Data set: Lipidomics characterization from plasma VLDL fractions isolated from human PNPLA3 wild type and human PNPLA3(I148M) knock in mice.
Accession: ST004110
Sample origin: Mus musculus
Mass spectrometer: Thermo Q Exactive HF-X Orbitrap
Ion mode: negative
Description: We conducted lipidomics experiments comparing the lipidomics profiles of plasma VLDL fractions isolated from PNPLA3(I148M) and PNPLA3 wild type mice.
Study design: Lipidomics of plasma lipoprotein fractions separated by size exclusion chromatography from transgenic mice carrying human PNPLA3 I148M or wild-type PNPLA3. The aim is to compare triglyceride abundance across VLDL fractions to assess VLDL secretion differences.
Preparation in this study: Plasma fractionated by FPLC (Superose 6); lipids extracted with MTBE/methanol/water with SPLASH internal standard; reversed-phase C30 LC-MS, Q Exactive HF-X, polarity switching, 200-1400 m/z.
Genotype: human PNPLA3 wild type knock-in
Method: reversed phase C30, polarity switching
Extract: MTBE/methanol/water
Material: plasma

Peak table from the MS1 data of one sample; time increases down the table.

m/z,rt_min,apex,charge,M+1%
658.8203,14.18,9.3e4,-,-
357.1531,14.18,7.6e4,-,-
201.1495,14.18,7.2e4,-,-
794.5497,14.18,6.9e4,-,-
940.5529,14.19,1.4e5,-,-
534.9317,14.19,7.8e4,-,-
358.0859,14.19,7.0e4,-,-
490.8584,14.19,6.3e4,-,-
621.8684,14.19,6.0e4,-,-
249.0233,14.21,1.6e5,-,-
472.9359,14.21,1.0e5,-,-
262.9896,14.21,8.6e4,-,-
237.0757,14.21,8.5e4,-,-
399.1500,14.21,7.5e4,-,-
1008.5406,14.21,7.2e4,-,-
342.0531,14.21,7.1e4,-,-
887.5900,14.21,6.1e4,-,-
920.9528,14.21,5.9e4,-,-
208.0492,14.21,5.6e4,-,-
386.1300,14.22,1.2e5,-,-
201.1446,14.22,7.1e4,-,-
245.9890,14.22,7.0e4,-,-
356.9013,14.24,2.3e5,-,-
498.7855,14.24,1.1e5,-,-
292.0903,14.24,6.8e4,-,-
576.8825,14.24,6.7e4,-,-
560.8763,14.25,1.7e5,-,-
500.9066,14.25,9.2e4,-,-
346.9976,14.25,8.2e4,-,-
460.8918,14.26,6.1e4,-,-
244.1066,14.26,6.1e4,-,-
249.1205,14.29,9.5e4,-,-
230.0974,14.29,5.4e4,-,-
224.8180,14.31,1.2e5,-,-
832.5996,14.31,7.5e4,-,-
428.1015,14.31,6.5e4,-,-
403.0933,14.32,8.4e4,-,-
701.5857,14.32,7.5e4,-,-
329.1587,14.32,5.7e4,-,-
249.0144,14.34,7.2e4,-,-
325.1844,14.34,6.6e4,-,-
249.0103,14.35,2.0e5,-,-
466.9447,14.35,9.6e4,-,-
230.0412,14.35,8.1e4,-,-
638.8131,14.35,7.6e4,-,-
840.9469,14.35,7.6e4,-,-
471.1462,14.35,5.2e4,-,-
443.1513,14.37,1.2e5,-,-
616.8709,14.37,1.1e5,-,-
482.9577,14.37,1.0e5,-,-
522.9108,14.37,6.0e4,-,-
290.1195,14.38,1.0e5,-,-
280.0900,14.38,9.4e4,-,-
229.1082,14.38,5.5e4,-,-
369.1031,14.40,1.4e5,-,-
317.0967,14.40,1.2e5,-,-
457.1673,14.40,7.9e4,-,-
285.9093,14.40,7.4e4,-,-
287.0695,14.41,1.2e5,-,-
313.0466,14.41,7.5e4,-,-
1058.5564,14.41,7.0e4,-,-
213.6540,14.41,6.7e4,-,-
990.5685,14.43,1.5e5,1,48
793.6304,14.43,8.5e4,-,-
213.6483,14.43,7.8e4,-,-
573.8921,14.43,7.2e4,-,-
301.1151,14.43,7.2e4,-,-
590.8983,14.43,7.0e4,-,-
556.8712,14.43,6.9e4,-,-
383.1186,14.43,6.7e4,-,-
399.1501,14.43,6.0e4,-,-
208.0492,14.43,4.9e4,-,-
467.4475,14.44,1.0e5,-,-
731.6237,14.44,9.4e4,-,-
649.5149,14.44,7.6e4,-,-
795.5666,14.44,6.8e4,-,-
357.1529,14.44,6.6e4,-,-
802.5622,14.44,6.3e4,-,-
231.1102,14.44,6.2e4,-,-
384.0834,14.44,5.4e4,-,-
248.9493,14.45,2.4e5,-,-
359.1082,14.45,2.0e5,-,-
243.0604,14.45,1.2e5,-,-
709.6480,14.45,1.0e5,-,-
427.1563,14.45,8.6e4,-,-
358.0863,14.45,8.1e4,-,-
237.0757,14.45,7.6e4,-,-
325.1842,14.45,6.3e4,-,-
213.8996,14.45,5.2e4,-,-
413.0908,14.47,9.7e4,-,-
854.6435,14.47,7.8e4,-,-
666.5104,14.47,6.3e4,-,-
400.1087,14.47,6.1e4,-,-
924.5881,14.48,9.2e4,-,-
554.9398,14.48,9.0e4,-,-
492.8563,14.48,7.1e4,-,-
486.9527,14.48,6.8e4,-,-
522.9108,14.50,5.0e4,-,-
362.9413,14.51,7.7e4,-,-
1025.8515,14.51,6.6e4,-,-
490.8593,14.51,5.5e4,-,-
204.9700,14.51,5.2e4,-,-
248.8268,14.53,9.2e4,-,-
288.9361,14.53,5.9e4,-,-
844.9485,14.53,5.0e4,-,-
1044.8589,14.54,1.3e5,-,-
1110.8795,14.54,8.5e4,-,-
540.9241,14.54,7.7e4,-,-
508.8943,14.54,5.8e4,-,-
245.9890,14.54,5.6e4,-,-
1017.8382,14.56,2.1e5,1,73
218.0780,14.56,6.7e4,-,-
770.9618,14.57,9.6e4,-,-
634.8811,14.57,6.6e4,-,-
301.1152,14.57,6.1e4,-,-
249.9639,14.59,2.3e5,-,-
554.8740,14.59,1.2e5,-,-
586.8381,14.59,7.6e4,-,-
249.1165,14.60,1.1e5,-,-
550.8805,14.60,1.1e5,-,-
690.9555,14.60,9.8e4,-,-
331.1129,14.60,6.8e4,-,-
542.8548,14.60,6.2e4,-,-
536.8644,14.62,1.3e5,-,-
329.1587,14.62,7.5e4,-,-
527.4670,14.62,5.8e4,-,-
506.8971,14.63,1.7e5,-,-
414.1248,14.63,1.0e5,-,-
610.8429,14.63,8.2e4,-,-
554.9394,14.63,7.3e4,-,-
207.6484,14.63,7.0e4,-,-
207.6537,14.63,6.8e4,-,-
900.5873,14.63,6.5e4,-,-
480.9609,14.63,6.2e4,-,-
456.8980,14.63,6.1e4,-,-
688.9584,14.65,1.3e5,-,-
540.8586,14.65,1.3e5,-,-
229.0497,14.65,9.5e4,-,-
399.1501,14.65,7.4e4,-,-
427.9716,14.65,7.1e4,-,-
499.4359,14.65,5.7e4,-,-
966.5679,14.66,1.4e5,-,-
396.8915,14.66,1.0e5,-,-
1034.5564,14.66,6.5e4,-,-
458.8949,14.68,7.6e4,-,-
227.0280,14.68,6.6e4,-,-
231.1101,14.68,6.1e4,-,-
248.8305,14.69,1.1e5,-,-
288.9361,14.69,5.9e4,-,-
913.6057,14.69,5.7e4,-,-
602.8543,14.70,8.8e4,-,-
357.1529,14.70,8.7e4,-,-
344.0910,14.70,8.6e4,-,-
301.0765,14.70,5.5e4,-,-
560.8765,14.73,1.8e5,-,-
248.7298,14.73,1.2e5,-,-
385.1345,14.73,8.0e4,-,-
659.4675,14.73,6.1e4,-,-
356.9013,14.75,2.4e5,-,-
358.8994,14.75,1.0e5,-,-
350.8672,14.75,9.9e4,-,-
290.1195,14.75,9.3e4,-,-
312.9113,14.75,7.6e4,-,-
337.9063,14.77,9.6e4,-,-
840.9464,14.79,8.9e4,-,-
232.9319,14.79,7.8e4,-,-
590.8978,14.79,5.6e4,-,-
248.9326,14.81,1.2e5,-,-
814.6017,14.81,1.1e5,-,-
556.8717,14.81,6.4e4,-,-
719.5877,14.81,5.9e4,-,-
247.7959,14.82,1.0e5,-,-
209.1541,14.82,7.9e4,-,-
325.1845,14.82,6.6e4,-,-
278.1110,14.84,1.0e5,-,-
701.5849,14.84,1.0e5,-,-
386.1299,14.84,8.8e4,-,-
640.8099,14.84,7.3e4,-,-
280.0898,14.85,8.1e4,-,-
231.1101,14.85,6.9e4,-,-
331.1126,14.85,6.2e4,-,-
249.0099,14.87,1.8e5,-,-
346.9975,14.87,7.9e4,-,-
560.8762,14.88,1.1e5,-,-
590.8974,14.88,5.7e4,-,-
207.9309,14.90,1.1e5,-,-
371.9017,14.91,6.1e4,-,-
292.0905,14.91,6.0e4,-,-
216.1178,14.93,7.0e4,-,-
329.1584,14.93,5.4e4,-,-
231.0485,14.96,7.5e4,-,-
304.9144,14.97,1.1e5,-,-
245.9889,14.99,6.2e4,-,-
427.1559,14.99,5.9e4,-,-
248.8293,15.00,1.1e5,-,-
262.9895,15.00,9.5e4,-,-
259.9359,15.00,9.2e4,-,-
762.6015,15.00,6.2e4,-,-
542.8543,15.01,5.8e4,-,-
224.8174,15.03,1.4e5,-,-
290.1194,15.03,8.8e4,-,-
818.5919,15.03,8.5e4,-,-
278.1110,15.04,9.0e4,-,-
495.4789,15.06,7.0e4,-,-
301.5261,15.06,6.5e4,-,-
425.4005,15.07,1.0e5,-,-
735.5825,15.07,9.4e4,-,-
249.1194,15.07,9.3e4,-,-
709.6471,15.07,6.1e4,-,-
500.9066,15.07,5.9e4,-,-
550.9451,15.09,8.8e4,-,-
231.0483,15.12,5.7e4,-,-
331.1127,15.12,4.9e4,-,-
880.6078,15.13,7.5e4,-,-
228.9053,15.15,8.8e4,-,-
550.8802,15.15,8.5e4,-,-
285.9092,15.15,7.9e4,-,-
638.8135,15.15,7.4e4,-,-
344.0909,15.15,7.3e4,-,-
414.1248,15.15,6.7e4,-,-
652.8287,15.15,6.6e4,-,-
770.9616,15.15,6.3e4,-,-
632.8832,15.15,5.7e4,-,-
224.8136,15.16,1.4e5,-,-
582.8817,15.16,6.9e4,-,-
249.1165,15.18,1.1e5,-,-
411.3850,15.18,6.7e4,-,-
590.8979,15.18,6.4e4,-,-
249.0094,15.19,1.6e5,-,-
701.5848,15.19,7.0e4,-,-
279.0098,15.21,5.3e4,-,-
560.8762,15.22,1.6e5,-,-
236.9297,15.22,1.5e5,-,-
253.1447,15.22,1.1e5,-,-
1029.8717,15.22,6.5e4,-,-
230.0412,15.25,7.8e4,-,-
790.5978,15.27,8.7e4,-,-
209.1541,15.27,6.2e4,-,-
248.8279,15.28,1.2e5,-,-
791.6004,15.28,7.1e4,-,-
540.9232,15.28,5.6e4,-,-
248.9370,15.30,1.2e5,-,-
610.8426,15.30,7.1e4,-,-
358.8993,15.33,1.2e5,-,-
840.9460,15.33,7.3e4,-,-
288.9364,15.33,6.6e4,-,-
350.8676,15.33,6.5e4,-,-
219.0984,15.34,6.3e4,-,-
247.9838,15.34,5.3e4,-,-
868.6089,15.36,8.6e4,-,-
762.6021,15.36,7.2e4,-,-
232.9319,15.36,6.6e4,-,-
248.7298,15.37,8.3e4,-,-
262.9896,15.39,8.2e4,-,-
227.0280,15.39,6.6e4,-,-
372.1271,15.40,7.1e4,-,-
495.4790,15.40,5.1e4,-,-
362.8761,15.42,1.0e5,-,-
346.9975,15.42,8.6e4,-,-
357.1530,15.42,7.2e4,-,-
590.8975,15.42,6.1e4,-,-
777.5645,15.45,1.9e5,-,-
1029.8743,15.45,6.9e4,-,-
230.0414,15.46,8.6e4,-,-
770.9605,15.46,6.8e4,-,-
253.1449,15.47,8.7e4,-,-
652.8292,15.47,8.3e4,-,-
399.9600,15.49,8.5e4,-,-
731.6232,15.49,8.2e4,-,-
218.0781,15.49,7.8e4,-,-
371.9014,15.50,7.3e4,-,-
393.9433,15.50,5.2e4,-,-
292.0900,15.52,4.9e4,-,-
750.5456,15.53,2.3e5,1,39
278.1110,15.53,9.4e4,-,-
484.9550,15.53,8.8e4,-,-
245.9889,15.53,6.6e4,-,-
844.6084,15.55,1.8e5,1,45
550.9450,15.55,6.6e4,-,-
212.9648,15.56,7.4e4,-,-
624.8597,15.56,6.8e4,-,-
709.6477,15.58,9.7e4,-,-
337.9063,15.58,7.1e4,-,-
280.0899,15.59,1.1e5,-,-
358.0865,15.59,7.3e4,-,-
652.8289,15.62,1.0e5,-,-
527.4673,15.62,7.6e4,-,-
285.9092,15.64,1.1e5,-,-
290.1195,15.64,9.8e4,-,-
362.9415,15.64,7.9e4,-,-
357.1532,15.64,7.7e4,-,-
225.8969,15.64,6.9e4,-,-
690.9548,15.64,6.7e4,-,-
590.8976,15.65,6.0e4,-,-
287.0694,15.67,9.4e4,-,-
329.1584,15.67,6.8e4,-,-
301.5252,15.68,6.0e4,-,-
500.9062,15.68,5.9e4,-,-
216.1177,15.70,7.4e4,-,-
511.4738,15.70,7.2e4,-,-
770.9607,15.73,7.8e4,-,-
399.9601,15.74,8.2e4,-,-
224.8139,15.76,1.3e5,-,-
230.0412,15.76,7.6e4,-,-
228.9053,15.76,7.5e4,-,-
736.5847,15.77,6.1e4,-,-
249.1201,15.79,9.2e4,-,-
582.8813,15.79,8.6e4,-,-
731.6230,15.79,6.3e4,-,-
231.0485,15.80,9.1e4,-,-
752.5613,15.82,2.1e5,-,-
806.5926,15.82,1.7e5,1,60
219.0984,15.82,8.2e4,-,-
278.1110,15.82,7.8e4,-,-
743.5958,15.82,5.0e4,-,-
248.8312,15.83,9.5e4,-,-
685.5894,15.85,1.2e5,-,-
527.4671,15.85,7.8e4,-,-
231.1102,15.85,7.3e4,-,-
803.6290,15.86,1.8e5,1,46
652.8289,15.86,8.6e4,-,-
393.9435,15.86,6.5e4,-,-
483.4425,15.88,1.3e5,-,-
248.7293,15.90,1.3e5,-,-
900.5959,15.90,7.8e4,-,-
249.0233,15.92,1.5e5,-,-
616.8705,15.92,7.7e4,-,-
249.2143,15.92,7.3e4,-,-
500.9064,15.92,6.9e4,-,-
372.1272,15.92,6.5e4,-,-
536.8639,15.93,1.0e5,-,-
369.1031,15.93,9.6e4,-,-
640.8102,15.93,7.9e4,-,-
456.8981,15.93,5.2e4,-,-
550.8803,15.95,1.2e5,-,-
414.1247,15.95,1.1e5,-,-
346.9974,15.95,1.1e5,-,-
762.6027,15.95,9.2e4,-,-
634.8818,15.95,6.1e4,-,-
576.8826,15.95,5.6e4,-,-
484.9553,15.96,1.2e5,-,-
472.9360,15.96,9.3e4,-,-
527.4669,15.96,8.4e4,-,-
709.6473,15.96,8.3e4,-,-
218.0781,15.96,8.1e4,-,-
329.1585,15.96,6.8e4,-,-
304.9143,15.98,1.0e5,-,-
457.1669,15.98,7.6e4,-,-
642.8074,15.98,6.8e4,-,-
292.0904,15.98,6.3e4,-,-
554.8740,15.99,9.6e4,-,-
413.0906,15.99,8.7e4,-,-
1029.8726,15.99,7.4e4,-,-
425.4006,15.99,6.8e4,-,-
482.9575,16.01,9.1e4,-,-
415.9248,16.01,5.3e4,-,-
355.0871,16.02,9.4e4,-,-
552.9427,16.04,7.1e4,-,-
602.8529,16.04,6.7e4,-,-
285.9675,16.04,6.3e4,-,-
728.5605,16.05,1.2e5,-,-
858.6228,16.05,1.1e5,-,-
624.8600,16.05,9.4e4,-,-
371.9014,16.05,7.9e4,-,-
301.5288,16.05,7.6e4,-,-
358.0864,16.05,7.3e4,-,-
216.1178,16.07,9.8e4,-,-
227.0281,16.07,7.8e4,-,-
301.1151,16.10,8.9e4,-,-
225.8970,16.10,6.6e4,-,-
232.9319,16.10,6.6e4,-,-
523.5098,16.10,6.2e4,-,-
540.8578,16.11,1.0e5,-,-
231.1102,16.13,7.2e4,-,-
582.8810,16.14,9.6e4,-,-
262.9896,16.14,9.4e4,-,-
770.9616,16.15,7.8e4,-,-
230.0413,16.15,7.4e4,-,-
439.8893,16.15,6.6e4,-,-
228.9638,16.15,6.4e4,-,-
840.9462,16.17,9.7e4,-,-
244.1066,16.17,6.3e4,-,-
209.1542,16.17,6.3e4,-,-
292.0900,16.19,5.8e4,-,-
317.9657,16.19,5.1e4,-,-
829.6460,16.20,2.1e5,1,58
247.7959,16.20,1.1e5,-,-
550.9451,16.20,8.3e4,-,-
337.9062,16.20,7.6e4,-,-
224.8165,16.22,1.5e5,-,-
677.5454,16.23,9.3e4,-,-
731.6231,16.23,7.7e4,-,-
273.1204,16.23,6.6e4,-,-
248.9493,16.24,2.2e5,-,-
609.5585,16.24,1.2e5,-,-
208.0726,16.24,8.7e4,-,-
552.9427,16.26,8.4e4,-,-
228.9823,16.26,6.4e4,-,-
334.0265,16.27,8.1e4,-,-
264.9344,16.27,7.4e4,-,-
